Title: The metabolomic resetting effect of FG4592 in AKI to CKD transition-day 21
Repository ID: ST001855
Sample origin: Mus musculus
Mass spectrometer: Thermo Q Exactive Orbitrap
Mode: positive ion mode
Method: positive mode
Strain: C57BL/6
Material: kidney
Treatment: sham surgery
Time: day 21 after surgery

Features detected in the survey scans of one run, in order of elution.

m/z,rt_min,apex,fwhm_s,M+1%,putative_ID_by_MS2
279.2,3.74,2.3e7,7,-,
324.2,3.79,5.9e6,17,-,C18H30NO4+
118.1,3.79,5.6e6,13,-,
100.1,3.81,3.2e7,6,-,
149.0,3.81,2.1e7,6,-,
100.1,3.89,3.2e7,7,-,
132.1,3.91,5.0e7,6,-,
279.2,3.91,2.2e7,6,-,
132.1,3.93,5.8e7,6,-,
132.1,3.96,8.1e7,6,-,
279.2,3.96,2.4e7,11,-,
132.1,3.99,9.1e7,6,12,
100.1,4.01,3.0e7,9,-,
132.1,4.04,1.6e8,6,8,
86.1,4.04,2.2e7,6,6,
132.1,4.06,1.8e8,6,7,
130.0,4.06,6.4e6,19,5,
132.1,4.09,1.5e8,4,8,
100.1,4.09,3.7e7,27,1,
279.2,4.11,2.4e7,6,-,
130.1,4.11,5.8e6,6,6,
137.0,4.11,4.8e6,27,3,
149.0,4.14,2.3e7,13,1,
118.1,4.19,5.8e6,18,-,
279.2,4.21,2.4e7,16,-,
132.1,4.28,8.8e6,13,-,
279.2,4.31,2.4e7,6,18,
118.1,4.36,6.2e6,18,9,
130.0,4.36,6.0e6,24,6,
279.2,4.38,2.4e7,6,18,
324.2,4.38,5.8e6,93,20,C18H30NO4+
279.2,4.46,2.3e7,9,-,
100.1,4.48,3.7e7,6,-,
149.0,4.51,2.3e7,46,-,
100.1,4.56,3.1e7,5,-,
132.1,4.56,6.1e6,6,-,
130.1,4.63,5.6e6,6,-,
100.1,4.68,3.3e7,12,-,
279.2,4.76,2.4e7,37,-,
118.1,4.76,5.8e6,15,-,
268.1,4.76,4.2e6,8,7,
100.1,4.81,3.4e7,16,-,
279.2,4.81,2.3e7,9,-,
132.1,4.83,5.9e6,12,7,
137.0,4.96,1.0e7,12,-,
300.1,4.96,6.3e6,9,11,
130.1,4.96,5.9e6,6,1,
130.0,5.01,6.5e6,9,1,
132.1,5.01,5.8e6,18,-,
137.0,5.03,2.8e7,5,2,
137.0,5.06,6.2e7,6,1,
269.1,5.06,1.5e7,6,10,
100.1,5.18,3.4e7,13,6,
279.2,5.23,2.3e7,7,-,
149.0,5.26,2.1e7,14,-,
130.1,5.26,5.1e6,6,-,
478.1,5.31,6.5e6,6,18,
130.1,5.36,5.4e6,6,-,
100.1,5.41,3.4e7,15,6,
130.0,5.41,6.6e6,18,-,
132.1,5.41,5.8e6,10,-,
100.1,5.48,3.3e7,9,-,
132.1,5.51,5.3e6,15,-,
100.1,5.56,3.2e7,19,6,
130.1,5.56,5.3e6,6,-,
118.1,5.63,5.1e6,12,-,
324.2,5.66,4.2e6,9,-,
279.2,5.68,2.2e7,18,-,
149.0,5.68,2.1e7,25,-,
167.1,5.71,1.0e7,4,3,
120.1,5.76,2.8e8,7,11,C8H10N+
121.1,5.76,2.4e7,4,5,
166.1,5.78,6.3e8,6,10,
120.1,5.78,3.4e8,7,9,C8H10N+
328.1,5.78,9.5e6,10,14,
118.1,5.78,6.1e6,7,12,
131.0,5.78,5.7e6,7,-,
118.1,5.78,4.4e6,6,16,
103.1,5.78,4.2e6,7,-,
120.1,5.83,5.9e7,4,-,
100.1,5.83,3.3e7,9,6,
149.0,5.83,2.2e7,7,3,
149.0,5.85,2.1e7,4,10,
132.1,5.85,5.4e6,12,-,
100.1,5.88,3.1e7,6,6,
130.0,5.88,6.3e6,6,17,
149.0,5.93,2.2e7,6,-,
130.1,5.93,5.3e6,6,-,
298.1,5.98,1.1e7,6,15,C14H20NO6+
100.1,6.01,3.3e7,11,0,
384.1,6.01,5.6e6,6,-,S-N6-succinyladenosine; C14H17N5O8 [M+H]+
130.1,6.03,5.6e6,6,7,
132.1,6.06,4.9e6,11,-,C6H14NO2+
242.1,6.08,9.7e6,4,-,
221.1,6.08,8.1e6,8,10,
220.1,6.11,2.9e7,5,-,
279.2,6.11,2.2e7,9,-,
118.1,6.11,5.3e6,12,7,
100.1,6.13,3.2e7,14,-,
149.0,6.13,2.0e7,12,-,
243.2,6.13,4.2e6,14,-,
118.1,6.21,4.9e6,7,-,
149.0,6.26,1.9e7,6,1,
132.1,6.26,4.8e6,6,7,
303.2,6.28,4.5e6,4,-,
100.1,6.31,3.2e7,10,-,
279.2,6.31,2.2e7,13,-,
149.0,6.31,2.0e7,9,-,
130.0,6.31,6.3e6,12,1,
132.1,6.33,4.7e6,17,-,C6H14NO2+
521.3,6.41,5.1e6,8,-,
204.1,6.41,4.7e6,6,14,
130.1,6.43,5.5e6,9,-,
100.1,6.51,3.2e7,9,5,
118.1,6.51,5.6e6,26,6,
149.0,6.59,2.0e7,18,-,
279.2,6.61,1.9e7,11,-,
100.1,6.69,3.1e7,16,-,
130.0,6.69,5.9e6,12,-,
200.0,6.73,9.3e7,4,0,
202.0,6.73,3.0e7,6,10,
154.0,6.73,2.8e7,4,9,C8H9ClN+
206.1,6.73,2.0e7,6,5,
146.1,6.73,8.9e6,4,8,
159.1,6.73,6.6e6,6,15,C10H11N2+
144.1,6.73,4.6e6,6,-,
155.0,6.75,9.4e6,6,6,
384.8,6.75,6.7e6,7,16,
257.2,6.75,4.2e6,6,-,
201.0,6.78,3.7e7,8,19,
156.0,6.78,3.5e7,6,1,
279.2,6.78,2.1e7,13,-,
200.0,6.80,9.5e7,4,0,
100.1,6.80,3.1e7,7,-,
154.0,6.80,2.8e7,4,9,C8H9ClN+
156.0,6.80,9.0e6,4,8,
130.1,6.80,5.5e6,6,-,
100.1,6.83,3.5e7,5,-,
261.1,6.83,1.1e7,6,-,
132.1,6.85,5.9e6,11,5,C6H14NO2+
149.0,6.88,2.1e7,5,-,
293.2,6.88,4.0e6,6,-,
149.0,6.91,2.0e7,5,-,
175.1,6.91,4.5e6,5,4,
279.2,6.96,2.3e7,20,-,
149.0,6.98,1.9e7,6,-,
130.1,7.04,5.7e6,6,-,
149.0,7.06,1.9e7,11,-,
279.2,7.09,2.2e7,18,18,
132.1,7.09,4.4e6,9,-,C6H14NO2+
114.1,7.14,4.1e6,9,5,
295.1,7.16,4.3e6,4,-,
149.0,7.21,2.0e7,17,-,
130.0,7.21,6.2e6,21,-,
279.2,7.29,2.0e7,8,-,
316.2,7.39,3.3e7,5,17,C16H30NO5+
149.0,7.39,1.9e7,8,4,
130.1,7.44,5.8e6,6,9,
149.0,7.47,1.9e7,7,1,
149.0,7.54,1.9e7,8,0,
300.2,7.54,1.2e7,5,7,
130.0,7.54,7.4e6,9,-,
294.9,7.54,6.0e6,6,-,
599.4,7.54,4.6e6,6,33,
300.7,7.54,4.0e6,6,-,
100.1,7.57,3.3e7,50,-,
279.2,7.57,2.1e7,6,18,
132.1,7.57,4.6e6,17,-,C6H14NO2+
149.0,7.59,2.0e7,11,0,
130.0,7.67,6.1e6,8,-,
100.1,7.69,3.2e7,6,6,
130.0,7.74,6.6e6,20,-,
288.2,7.74,4.9e6,6,12,
100.1,7.77,3.2e7,6,6,
188.1,7.77,5.2e6,6,9,C8H14NO2S+
100.1,7.82,3.0e7,8,-,
100.1,7.85,3.1e7,6,-,
180.1,7.85,8.0e6,6,2,
149.0,7.87,2.0e7,18,9,
180.1,7.87,4.3e6,8,3,
132.1,7.87,4.3e6,15,-,C6H14NO2+
100.1,7.90,3.2e7,14,-,
83.1,7.92,4.2e6,33,6,
149.0,7.98,1.9e7,8,-,
279.2,8.02,2.1e7,4,-,
149.0,8.02,2.0e7,15,-,
130.1,8.02,6.3e6,6,-,
83.1,8.07,4.2e6,9,-,
279.2,8.15,2.1e7,25,18,
118.1,8.15,5.3e6,191,5,
132.1,8.15,4.1e6,21,-,C6H14NO2+
149.0,8.20,2.0e7,14,-,
130.1,8.20,6.8e6,8,-,
130.0,8.26,6.7e6,6,-,
100.1,8.33,3.4e7,17,-,
279.2,8.33,2.0e7,8,-,
132.1,8.33,4.0e6,5,-,
149.0,8.36,2.0e7,9,-,
100.1,8.38,3.2e7,8,-,
130.1,8.38,6.4e6,6,-,
149.0,8.43,1.8e7,6,-,
279.2,8.45,1.9e7,9,-,
100.1,8.48,3.5e7,18,-,
130.1,8.50,6.6e6,6,5,
279.2,8.61,2.0e7,12,-,
130.0,8.63,8.1e6,11,-,
149.0,8.69,2.0e7,32,-,
130.1,8.69,7.2e6,6,-,
204.1,8.69,6.8e6,6,1,
279.2,8.71,2.0e7,8,18,
132.1,8.71,4.6e6,17,7,
186.1,8.74,4.9e6,6,9,
149.0,8.76,1.8e7,6,-,
100.1,8.79,3.5e7,6,0,
198.1,8.79,1.5e7,10,8,C14H16N+
279.2,8.81,2.0e7,11,-,
198.1,8.81,1.6e7,4,8,C14H16N+
130.1,8.84,7.6e6,12,-,
242.2,8.86,1.8e7,5,-,C16H20NO+
130.1,8.88,6.5e6,6,5,
100.1,8.91,3.1e7,9,-,
100.1,8.96,3.4e7,20,-,
279.2,8.96,2.0e7,9,-,
430.2,9.01,4.5e6,4,-,C21H36NO8+
130.0,9.06,7.1e6,14,-,
279.2,9.11,2.0e7,11,-,
130.0,9.14,7.5e6,6,1,
279.2,9.16,2.0e7,14,-,
149.0,9.19,1.9e7,9,-,
179.1,9.19,7.7e6,4,9,
130.1,9.29,7.4e6,6,-,
149.0,9.34,1.9e7,11,-,
83.1,9.44,6.4e6,83,-,
279.2,9.49,2.0e7,15,-,
100.1,9.62,3.3e7,4,-,
218.2,9.62,7.8e6,9,-,C12H28NO2+
149.0,9.64,1.9e7,21,-,
243.1,9.64,9.5e6,4,-,C12H10N4O2 [M+H]+
219.2,9.66,9.7e6,7,-,
131.0,9.66,8.3e6,6,8,
100.1,9.69,3.3e7,15,-,
279.2,9.69,2.0e7,9,-,
149.0,9.74,1.8e7,6,-,
130.1,9.76,7.4e6,6,-,
262.2,9.84,4.2e7,8,14,
279.2,9.87,2.0e7,8,-,
262.2,9.87,2.0e7,6,-,
100.1,9.89,3.4e7,9,6,
130.0,9.89,7.9e6,14,6,
149.0,9.94,1.7e7,7,-,
306.3,9.99,6.5e6,6,17,C16H36NO4+
100.1,10.02,3.4e7,7,2,
100.1,10.04,3.2e7,7,2,
279.2,10.09,2.0e7,8,-,
130.1,10.09,8.0e6,6,-,
83.1,10.09,7.7e6,39,6,
130.0,10.17,8.2e6,15,-,
279.2,10.27,2.0e7,17,-,
100.1,10.34,3.5e7,26,-,
149.0,10.34,2.0e7,33,-,
222.2,10.34,7.4e6,6,5,C14H24NO+
83.1,10.37,7.7e6,10,-,
300.1,10.37,4.3e6,6,-,
177.1,10.39,4.6e6,6,16,
279.2,10.42,1.9e7,6,-,
279.2,10.47,1.9e7,4,-,
100.1,10.49,3.4e7,8,6,
149.0,10.49,1.8e7,8,-,
130.0,10.49,8.4e6,15,6,
171.1,10.52,5.0e6,8,9,
100.1,10.57,3.3e7,8,-,
279.2,10.59,1.9e7,17,-,
83.1,10.62,8.9e6,23,-,
130.0,10.62,8.2e6,9,-,
353.2,10.67,5.2e6,6,21,C20H33O5+
130.0,10.70,8.2e6,5,6,
279.2,10.83,2.0e7,17,-,
100.1,10.93,3.3e7,18,5,
130.0,10.93,9.0e6,20,-,
100.1,10.98,3.1e7,8,6,
149.0,10.98,1.9e7,6,-,
279.2,11.13,2.0e7,9,-,
130.0,11.13,8.9e6,9,-,
118.1,11.13,4.0e6,18,-,
149.0,11.21,2.0e7,17,-,
246.2,11.23,1.2e8,4,15,C14H32NO2+
155.0,11.23,5.2e6,7,6,
100.1,11.25,3.7e7,23,5,
279.2,11.25,2.1e7,4,-,
83.1,11.30,1.1e7,9,-,
290.3,11.30,5.7e6,6,-,C16H36NO3+
279.2,11.33,2.0e7,18,19,
291.3,11.35,8.3e6,6,-,
149.0,11.38,1.9e7,12,1,
279.2,11.41,2.0e7,17,-,
130.0,11.41,1.0e7,23,-,
219.2,11.43,1.8e7,11,2,
334.3,11.43,6.7e6,6,19,C18H40NO4+
100.1,11.48,3.4e7,6,-,
313.2,11.48,9.7e6,8,20,C20H29N2O+
219.2,11.48,7.3e6,5,-,
149.0,11.53,1.7e7,9,-,
83.1,11.56,9.9e6,9,-,C4H7N2+
100.1,11.66,3.5e7,24,-,
149.0,11.66,1.8e7,12,-,
130.0,11.66,9.5e6,13,1,
83.1,11.71,9.2e6,7,-,
226.2,11.71,6.6e6,6,-,
149.0,11.73,1.8e7,6,-,
244.2,11.73,9.2e6,6,-,C13H26NO3+
130.1,11.73,9.1e6,6,1,
266.2,11.73,6.6e6,6,14,
100.1,11.75,3.4e7,12,-,
83.1,11.80,1.1e7,14,-,
279.2,11.83,1.9e7,5,-,
268.2,11.86,4.2e6,6,-,
269.2,11.88,2.0e7,6,20,
100.1,11.91,3.2e7,9,-,
130.0,11.94,9.7e6,9,-,
279.2,11.96,1.9e7,6,-,
213.1,11.99,6.4e6,5,18,
496.3,11.99,4.7e6,45,25,LPC 16:0; C24H50NO7P [M+H]+
130.0,12.01,1.0e7,9,-,
149.0,12.03,1.8e7,28,4,
130.1,12.03,9.8e6,6,-,
291.2,12.06,4.8e6,6,-,
384.3,12.06,4.1e6,4,-,
279.2,12.08,1.8e7,10,-,
130.1,12.11,9.6e6,4,-,
292.2,12.11,6.7e6,6,10,
100.1,12.18,3.4e7,22,-,
155.0,12.21,7.8e6,62,5,
384.3,12.21,7.2e6,19,29,
275.3,12.28,1.5e8,4,8,
274.3,12.28,6.5e6,4,17,
274.3,12.33,1.7e8,4,1,
319.3,12.33,8.7e7,6,10,
230.2,12.33,4.8e7,6,-,
288.3,12.33,2.2e7,6,-,
279.2,12.33,1.8e7,12,19,
288.3,12.35,7.0e7,12,-,
100.1,12.35,3.0e7,4,6,
384.3,12.35,1.2e7,7,21,
428.3,12.35,4.5e6,12,-,
318.3,12.38,6.9e7,4,-,
363.3,12.38,1.9e7,6,13,
406.4,12.38,1.7e7,6,22,
149.0,12.38,1.6e7,7,-,
244.3,12.38,4.1e6,6,-,C15H34NO+
288.3,12.40,1.4e8,6,17,
244.3,12.40,1.0e7,9,-,C15H34NO+
155.0,12.40,8.0e6,9,-,
111.0,12.43,9.2e6,6,-,
100.1,12.45,3.1e7,12,-,
295.2,12.45,7.4e6,6,18,
112.0,12.45,4.0e6,10,-,
288.3,12.50,5.2e8,6,-,
83.1,12.50,1.6e7,12,1,
288.3,12.52,9.2e8,9,-,
244.3,12.52,1.0e8,4,15,
130.0,12.52,1.1e7,38,-,
332.3,12.52,5.7e6,6,22,
288.3,12.55,4.6e8,4,-,
244.3,12.55,1.3e8,7,12,
111.0,12.55,1.1e7,18,-,
331.2,12.55,1.0e7,6,19,
353.2,12.55,4.6e6,6,-,
313.2,12.55,4.3e6,6,21,
163.1,12.57,7.5e6,4,-,C11H15O+
304.3,12.57,7.3e6,9,-,
340.3,12.57,4.9e6,13,16,
288.3,12.60,8.2e8,10,29,
279.2,12.60,1.7e7,6,-,
83.1,12.60,1.4e7,9,1,
228.2,12.62,2.1e7,8,-,C13H26NO2+
214.3,12.62,1.2e7,6,-,
310.3,12.62,5.0e6,6,15,
583.6,12.62,4.1e6,6,38,
244.3,12.65,1.3e8,4,17,
228.2,12.65,1.8e7,9,7,
384.3,12.65,1.0e7,4,26,C25H38NO2+
339.2,12.65,4.2e6,6,-,
286.3,12.65,4.2e6,6,21,C17H36NO2+
333.3,12.67,6.0e6,5,12,
228.3,12.67,5.5e6,12,22,
305.3,12.67,4.7e6,6,-,
423.3,12.67,4.2e6,5,-,C29H43O2+
149.0,12.70,1.6e7,5,-,
316.3,12.70,1.0e7,11,19,
340.3,12.70,5.6e6,19,-,
244.3,12.72,1.2e7,4,-,C15H34NO+
110.0,12.72,1.2e7,19,-,
100.1,12.75,3.0e7,6,-,
298.3,12.75,1.9e7,4,1,
111.0,12.75,1.2e7,9,2,
297.2,12.75,8.3e6,6,24,
149.0,12.77,1.6e7,7,-,
155.0,12.77,7.2e6,10,5,
258.3,12.77,5.4e6,6,18,
287.3,12.77,4.9e6,6,-,
